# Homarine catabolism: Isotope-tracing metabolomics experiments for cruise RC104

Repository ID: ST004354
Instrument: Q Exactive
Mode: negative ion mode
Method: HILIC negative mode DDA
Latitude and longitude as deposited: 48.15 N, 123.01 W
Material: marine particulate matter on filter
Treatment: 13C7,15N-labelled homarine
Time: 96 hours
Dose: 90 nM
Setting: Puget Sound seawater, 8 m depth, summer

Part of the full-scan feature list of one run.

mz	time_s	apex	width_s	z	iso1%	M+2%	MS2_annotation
106.0397	478	1.1e6	14	1	5	-
83.0237	478	3.3e5	8	-	-	-
109.0394	478	2.3e5	16	1	6	-
107.0350	478	2.2e5	16	-	-	-
91.0288	478	1.4e5	16	-	-	-
124.9901	479	1.1e7	26	1	2	5
214.0809	479	1.2e5	20	-	-	-
106.9795	479	1.1e5	28	-	-	-
139.0154	481	4.4e5	20	1	4	-
170.9959	484	4.6e5	25	-	-	-	C3H7O6S-
61.0007	486	1.3e5	15	-	-	-
267.0732	492	1.2e5	17	1	13	-
146.0447	495	1.3e5	23	-	-	-
61.0167	496	1.1e5	12	-	-	-
94.9793	502	2.7e6	154	-	-	-
136.0392	503	2.5e5	16	1	9	-
61.9870	505	1.7e6	5	-	-	-
107.0350	506	2.3e5	13	-	-	-
132.0555	506	1.7e5	9	-	-	-
61.9953	508	1.5e6	5	-	-	-
214.0809	509	1.3e5	26	-	-	-
81.0445	511	1.8e5	85	-	-	-
61.1150	515	1.2e5	14	-	-	-
62.9960	517	2.0e6	62	-	-	-
214.0807	517	1.1e5	5	-	-	-
80.9155	519	1.5e7	54	-	-	-
78.9175	519	1.1e7	41	-	-	-
61.0007	519	1.8e5	10	-	-	-
184.8220	519	1.6e5	27	-	-	-
140.9181	520	3.0e6	53	1	1	100
61.9951	520	2.4e6	45	-	-	-
180.8261	520	1.6e5	26	-	-	-
242.0777	520	1.5e5	19	-	-	-
303.6808	521	3.6e5	53	-	-	-
224.7622	523	1.8e5	56	-	-	-
61.0004	524	1.8e5	9	-	-	-
182.8240	526	3.4e5	23	-	-	-
61.0167	527	1.8e5	12	-	-	-
214.0806	528	1.1e5	16	-	-	-
301.6828	529	2.8e5	53	-	-	-
150.0410	530	4.4e5	17	1	7	5	guanine, C5H5N5O [M-H]-
152.9947	532	3.0e6	84	-	-	-
61.9870	532	1.6e6	20	-	-	-
107.0350	532	2.5e5	15	-	-	-
106.0397	534	1.2e6	16	1	5	-
83.0237	534	2.8e5	10	-	-	-
109.0394	534	2.5e5	12	-	-	-
91.0288	534	1.5e5	24	-	-	-
145.0508	534	1.1e5	13	-	-	-
175.0602	535	1.8e5	18	-	-	-
76.9687	535	1.3e5	174	-	-	-
222.7641	536	2.1e5	60	-	-	-
116.0704	539	2.1e5	30	1	7	-
296.6856	539	1.2e5	49	-	-	-
214.0803	539	1.1e5	14	-	-	-
62.9960	540	2.2e6	214	1	1	-
151.0250	540	4.7e5	25	1	8	-
61.1150	540	1.5e5	25	-	-	-
294.6878	540	1.2e5	49	-	-	-
61.0167	542	2.1e5	9	-	-	-
61.0004	542	1.9e5	18	-	-	-
61.9870	546	1.6e6	16	-	-	-
304.6800	547	1.3e5	55	-	-	-
61.0169	547	1.1e5	8	-	-	-
305.6789	551	2.0e5	51	-	-	-
61.0007	552	1.5e5	21	-	-	-
61.9953	553	2.2e6	5	-	-	-
74.9925	553	5.2e5	86	-	-	-
90.9700	553	4.0e5	93	-	-	-
214.0809	553	1.2e5	18	-	-	-
61.9870	558	1.5e6	8	-	-	-
61.1150	558	1.4e5	11	-	-	-
61.0166	558	1.2e5	10	-	-	-
61.9870	563	1.4e6	10	-	-	-
106.0397	569	1.5e6	6	1	4	-
107.0350	569	3.2e5	6	-	-	-
83.0237	569	2.7e5	6	-	-	-
132.0555	569	1.6e5	6	-	-	-
178.8145	569	1.1e5	20	-	-	-
114.0547	572	5.4e5	16	1	5	-
134.8934	575	1.5e5	65	-	-	-
61.0168	576	1.1e5	9	-	-	-
61.0006	581	1.4e5	12	-	-	-
106.0397	583	1.1e6	8	-	-	-
107.0350	583	2.5e5	8	-	-	-
83.0237	583	1.8e5	9	-	-	-
132.0555	583	1.6e5	9	-	-	-
91.0288	583	1.2e5	14	-	-	-
177.0395	586	4.2e5	62	-	-	-	2-keto-3-deoxy-d-gluconic acid, C6H10O6 [M-H]-
160.8410	588	1.4e6	5	-	-	-
162.8381	588	1.3e6	5	-	-	-
197.8072	588	4.4e5	5	-	-	-
164.8351	588	3.3e5	5	-	-	-
195.8100	588	3.1e5	5	-	-	-
182.9292	588	2.4e5	24	-	-	-
199.8042	588	1.9e5	5	-	-	-
209.9483	588	1.6e5	5	1	21	-
208.9339	589	1.1e5	43	-	-	-
174.8385	589	1.1e5	21	-	-	-
94.9237	590	3.9e5	16	-	-	-
136.8763	590	1.2e5	32	-	-	-
155.0008	595	8.6e6	91	-	-	-	C3H7O5S-
156.9967	595	4.1e5	67	1	4	-
212.9473	595	2.4e5	36	1	13	-
248.9243	595	1.2e5	33	1	13	90
132.8666	602	2.9e5	81	-	-	-
61.0007	604	1.3e5	23	-	-	-
156.0042	606	2.8e5	91	-	-	-
61.0167	610	1.3e5	9	-	-	-
134.8824	612	1.4e5	43	-	-	-
61.0167	614	1.3e5	5	-	-	-
92.9267	618	8.7e5	89	-	-	-
70.9448	619	9.8e5	53	-	-	-
94.9237	619	6.4e5	59	-	-	-
89.9683	619	1.4e5	32	-	-	-
127.0501	621	3.3e5	15	1	6	-
87.9713	621	2.0e5	33	-	-	-
142.9718	621	1.3e5	31	-	-	-
72.9418	624	8.2e5	53	-	-	-
270.1111	624	1.4e5	17	1	15	38
140.9747	625	1.3e5	35	-	-	-
74.9389	630	1.8e5	54	-	-	-
248.0512	630	1.7e5	65	1	14	-
111.9255	635	1.1e5	48	-	-	-
289.0694	636	5.3e6	18	1	10	33
253.0926	637	1.1e6	17	1	8	-
167.0122	637	9.0e5	64	-	-	-
106.0398	639	1.2e6	5	-	-	-
107.0350	639	2.0e5	5	-	-	-
145.0509	639	1.1e5	6	-	-	-
217.0478	640	2.9e5	17	1	7	38
117.0181	640	1.4e5	66	-	-	-
61.9870	642	6.0e6	72	-	-	-
61.0007	642	1.2e5	17	-	-	-
61.0005	646	1.2e5	33	-	-	-
144.8686	649	2.0e5	67	-	-	-
154.0169	652	2.0e6	63	-	-	-
110.9247	653	9.2e5	76	-	-	-
340.9627	653	1.2e5	37	-	-	-
112.9218	655	6.1e5	80	1	12	19
97.9718	655	2.1e5	71	-	-	-
245.0428	656	3.9e6	38	1	7	2
338.9655	656	1.3e5	25	-	-	-
61.0167	658	1.9e5	5	-	-	-
61.0007	659	1.2e5	12	-	-	-
133.8859	660	1.6e5	47	-	-	-
135.0287	662	1.8e6	55	-	-	-	Threonic acid, C4H8O5 [M-H]-
149.0445	662	3.6e5	43	-	-	-
128.8994	662	1.6e5	67	-	-	-
146.8656	663	2.1e5	72	-	-	-
61.0167	664	1.5e5	11	-	-	-
286.1061	665	1.5e5	15	-	-	-
98.9655	666	6.6e6	81	1	1	-
88.0027	666	1.8e5	71	-	-	-
96.9684	668	1.7e7	81	-	-	-
156.9109	669	1.7e5	31	-	-	-
98.9726	669	1.2e5	70	-	-	-
130.8880	670	5.1e6	66	1	11	40
128.8909	670	4.4e6	66	1	12	-
157.9072	670	1.1e6	39	-	-	-
134.8824	670	2.6e5	40	1	9	10
126.9024	670	2.5e5	64	-	-	-
61.0167	672	1.4e5	7	-	-	-
61.0007	672	1.4e5	7	-	-	-
155.9101	673	1.4e6	40	-	-	-
159.9044	674	2.2e5	42	-	-	-
92.9586	675	6.4e5	45	1	12	28
108.9362	675	1.9e5	36	-	-	-
162.8413	675	1.4e5	31	-	-	-
164.8385	675	1.3e5	28	-	-	-
215.0321	677	2.1e6	25	1	6	35
182.9292	678	3.1e5	19	1	14	43
167.8357	678	1.8e5	34	-	-	-
61.0004	678	1.2e5	8	-	-	-
162.8381	681	7.7e5	14	-	-	-
160.8410	681	7.4e5	15	-	-	-
132.8667	681	4.2e5	35	-	-	-
170.8323	681	2.5e5	13	-	-	-
164.8352	681	2.2e5	12	-	-	-
169.8326	681	1.5e5	34	-	-	-
168.8353	681	1.5e5	12	-	-	-
292.0721	681	1.5e5	13	1	13	36
134.8649	681	1.3e5	113	-	-	-
197.8072	682	3.3e5	10	-	-	-
195.8101	682	2.8e5	9	-	-	-
134.8637	682	2.1e5	115	-	-	-
199.8043	682	1.5e5	10	-	-	-
172.8293	682	1.4e5	10	-	-	-
61.0006	682	1.2e5	5	-	-	-
129.0181	685	1.4e5	22	-	-	-
113.0231	685	1.3e5	50	-	-	-
124.0061	687	3.7e6	13	1	2	4
318.0956	687	4.7e5	14	1	11	-
171.0054	687	4.5e5	14	1	3	-	C3H8O6P-
96.9760	687	1.5e5	7	-	-	-
71.0125	687	1.2e5	17	-	-	-
61.0005	687	1.1e5	6	-	-	-
128.0313	688	1.7e5	13	-	-	-
242.0513	688	1.2e5	10	-	-	-
280.1035	688	1.1e5	23	1	14	-
94.9793	689	4.9e6	34	-	-	-
101.0231	689	1.2e5	19	-	-	-
88.0391	691	3.6e5	18	1	4	-
95.9788	691	2.4e5	37	-	-	-
96.9760	691	1.5e5	7	-	-	-
76.9687	692	2.4e5	30	-	-	-
106.0397	693	1.5e6	5	1	5	1
107.0350	693	3.9e5	5	1	4	-
109.0394	693	3.1e5	8	-	-	-
76.9900	693	2.7e5	183	-	-	-
75.9933	693	2.4e5	156	-	-	-
132.0555	693	1.9e5	7	-	-	-
91.0288	693	1.9e5	8	-	-	-
145.0509	693	1.3e5	5	-	-	-
105.0445	693	1.1e5	5	-	-	-
74.9925	695	1.7e6	187	-	-	-
80.9155	696	1.1e5	38	-	-	-
165.0183	699	2.0e5	44	1	9	-
133.9839	700	1.2e5	45	-	-	-
115.0024	701	3.7e5	31	1	5	-
145.0607	701	2.4e5	20	1	8	-	C5H9N2O3-
132.9831	703	4.5e5	45	-	-	-
214.0802	719	1.2e5	15	-	-	-
214.0479	724	1.4e6	17	1	8	-
272.0539	727	2.6e5	22	-	-	-
214.0807	728	1.2e5	16	-	-	-
146.0447	729	9.5e6	23	1	6	1	C5H9NO4 [M-H]-
102.0547	729	1.1e6	23	1	5	-
128.0341	729	8.1e5	23	1	6	-
61.0166	729	1.9e5	6	-	-	-
61.0006	729	1.7e5	6	-	-	-
147.0418	729	1.2e5	22	-	-	-
186.0249	730	4.6e5	25	1	6	15
168.0268	730	1.7e5	25	-	-	-
61.0171	730	1.5e5	7	-	-	-
202.0027	730	1.4e5	25	-	-	-
61.1151	732	1.2e5	5	-	-	-
317.0543	736	5.7e6	22	-	-	-
319.0501	736	2.4e5	21	1	11	-
62.9960	738	1.9e6	27	-	-	-
318.0577	740	5.7e5	22	1	19	-
519.1558	743	1.8e5	21	1	23	-
61.0004	745	1.5e5	9	-	-	-
214.0807	745	1.4e5	8	-	-	-
244.0587	747	1.3e5	34	-	-	-
61.0167	751	1.5e5	8	-	-	-
61.1150	751	1.1e5	11	-	-	-
193.0709	756	3.5e5	16	1	7	-	C7H13O6-
171.0054	762	1.6e6	37	-	-	-	C3H8O6P-
182.0579	762	1.1e5	34	-	-	-
117.0180	764	3.0e5	24	-	-	-
83.0237	765	2.1e5	42	-	-	-
172.0091	765	1.5e5	24	-	-	-
214.0808	767	1.3e5	9	-	-	-
132.0290	768	1.5e6	31	-	-	-	C4H7NO4 [M-H]-
61.0004	768	1.3e5	9	-	-	-
88.0390	770	2.0e5	37	-	-	-
145.0131	771	6.6e5	25	1	5	-
101.0231	771	2.2e5	26	1	6	-
167.9962	773	1.7e5	31	-	-	-
415.1454	777	4.7e5	16	1	18	-
172.0091	777	1.2e5	11	-	-	-
399.0458	780	1.3e5	21	-	-	-
61.0006	780	1.2e5	13	-	-	-
61.0004	782	1.2e5	7	-	-	-
214.0808	790	1.3e5	10	-	-	-
214.0807	797	1.4e5	7	-	-	-
140.0106	798	1.6e5	42	-	-	-
333.0589	799	2.1e5	18	-	-	-
61.9870	800	1.4e6	15	-	-	-
134.9807	800	1.2e5	124	-	-	-
133.0130	804	7.3e5	34	1	5	-
132.9831	805	4.3e5	5	-	-	-
165.0183	807	2.0e5	24	1	12	-
145.0508	807	1.2e5	9	-	-	-
214.0807	813	1.4e5	14	-	-	-
90.9700	817	2.0e6	181	-	-	-
61.9870	817	1.3e6	13	-	-	-
106.0397	818	1.3e6	10	-	-	-
107.0350	818	3.8e5	8	1	4	-
132.0555	818	1.9e5	10	-	-	-
140.9644	818	1.5e5	111	-	-	-
145.0508	818	1.4e5	8	-	-	-
61.0166	818	1.1e5	10	-	-	-
132.9831	819	3.9e5	13	-	-	-
61.0169	821	1.2e5	14	-	-	-
135.0287	822	2.6e5	28	1	5	-	C4H7O5-
148.9607	829	2.7e5	116	-	-	-
100.9843	831	1.1e5	181	-	-	-
61.0006	833	1.2e5	9	-	-	-
61.9870	835	1.4e6	23	-	-	-
214.0807	840	1.2e5	6	-	-	-
109.0394	843	3.5e5	17	1	7	-
61.9951	847	1.4e6	4	-	-	-
259.0220	847	2.1e5	27	1	9	-
132.9831	848	4.0e5	31	-	-	-
107.0350	857	2.9e5	6	-	-	-
61.9870	859	2.4e6	14	-	-	-
98.9653	859	1.8e5	5	-	-	-
168.9801	860	1.9e5	4	-	-	-
83.0237	862	4.6e5	10	-	-	-
65.0132	862	1.5e5	3	-	-	-
62.9960	865	5.7e6	40	-	-	-
136.9389	865	2.5e6	42	1	13	6
61.0004	865	7.7e5	12	-	-	-
118.9408	865	7.4e5	43	-	-	-
96.9754	865	6.1e5	4	-	-	-
98.9653	865	3.5e5	5	-	-	-
218.8938	865	2.6e5	8	-	-	-
213.0742	865	2.0e5	194	-	-	-
152.9165	866	1.1e6	42	-	-	-
96.9408	866	8.7e5	6	-	-	-
174.9365	866	2.7e5	22	-	-	-
226.0538	866	1.2e5	15	-	-	-
216.8962	867	1.7e6	33	-	-	-
61.0167	867	1.0e6	6	-	-	-
96.7119	867	8.1e5	9	-	-	-
96.9091	867	4.0e5	5	-	-	-
61.0362	867	3.0e5	11	-	-	-
214.0793	867	2.2e5	28	-	-	-
157.0147	867	1.7e5	126	-	-	-
178.9117	867	1.5e5	4	-	-	-
205.1591	867	1.1e5	45	-	-	-
61.9870	867	2.9e6	10	-	-	-
61.1150	867	7.6e5	16	-	-	-
96.9764	867	7.2e5	7	-	-	-
75.0074	867	2.3e5	25	-	-	-
195.0693	867	1.2e5	9	-	-	-
123.6579	867	1.2e5	11	-	-	-
61.9951	869	7.0e6	39	-	-	-
96.9761	869	9.8e5	7	-	-	-
74.0234	869	1.3e5	7	-	-	-
115.0751	869	1.1e5	18	-	-	-
97.9581	870	4.5e6	8	-	-	-
96.9735	870	4.1e5	8	-	-	-
215.0735	870	2.1e5	113	-	-	-
218.9045	870	1.6e5	21	-	-	-
138.9364	871	3.8e5	18	-	-	-
61.0007	872	6.7e5	11	-	-	-
198.9267	872	1.9e5	9	-	-	-
96.9138	872	1.6e5	26	-	-	-
196.9309	873	1.5e6	23	-	-	-
428.8086	873	2.5e5	23	-	-	-
194.9769	873	1.4e5	13	-	-	-
97.9581	874	5.5e6	4	-	-	-
195.9308	874	3.8e5	24	-	-	-
106.0397	875	2.2e6	5	-	-	-
79.9560	875	1.3e6	14	-	-	-
232.8739	875	7.1e5	30	-	-	-
435.9196	875	4.4e5	11	-	-	-
100.9587	875	3.2e5	21	-	-	-
95.9510	875	2.4e5	19	-	-	-
198.9183	875	2.3e5	24	-	-	-
213.0731	875	2.0e5	11	-	-	-
96.9587	875	6.9e8	24	1	0	5
314.8641	875	3.3e6	23	1	17	-
96.7126	875	1.4e6	12	-	-	-
97.2057	875	1.4e6	15	-	-	-
84.0078	875	3.7e5	24	-	-	-
81.9518	875	1.8e5	11	-	-	-
194.2253	875	1.7e5	12	-	-	-
61.9981	875	1.5e5	14	-	-	-
390.8619	875	1.4e5	12	-	-	-
97.9581	876	5.4e6	12	-	-	-
330.8415	876	1.3e6	24	-	-	-
412.8312	876	4.9e5	21	-	-	-
61.0360	876	2.9e5	16	-	-	-
214.0807	876	2.2e5	26	-	-	-
294.8901	876	1.9e5	17	-	-	-
195.6316	876	1.8e5	13	-	-	-
123.6802	876	1.2e5	23	-	-	-
96.9764	877	1.2e6	18	-	-	-
96.8697	877	6.7e5	5	-	-	-
505.8553	877	1.8e5	11	-	-	-
194.9267	878	9.5e7	23	-	-	-
196.9225	878	8.7e6	23	-	-	-
96.9083	878	2.2e6	5	-	-	-
96.9650	878	2.0e6	9	-	-	-
97.0086	878	1.6e6	8	-	-	-
195.9261	878	1.4e6	23	-	-	-
176.9160	878	1.3e6	23	-	-	-
96.7128	878	1.3e6	4	-	-	-
61.0167	878	9.3e5	8	-	-	-
96.9771	878	8.7e5	8	-	-	-
97.2066	878	3.4e5	6	-	-	-
88.0391	878	1.1e5	23	-	-	-
97.0095	879	1.3e6	5	-	-	-
216.9088	879	1.2e6	30	-	-	-
96.9413	879	1.2e6	7	-	-	-
292.8947	879	1.1e6	21	-	-	-
316.8605	879	6.7e5	22	-	-	-
314.8765	879	2.8e5	23	-	-	-
96.9757	880	3.6e5	5	-	-	-
414.8278	880	3.1e5	9	-	-	-
255.2326	880	2.7e5	26	-	-	-
100.9537	880	1.5e5	12	-	-	-
194.9771	880	1.1e5	10	-	-	-
217.8970	881	3.2e5	13	-	-	-
83.0237	882	3.4e5	12	-	-	-
332.8374	883	2.4e5	23	-	-	-
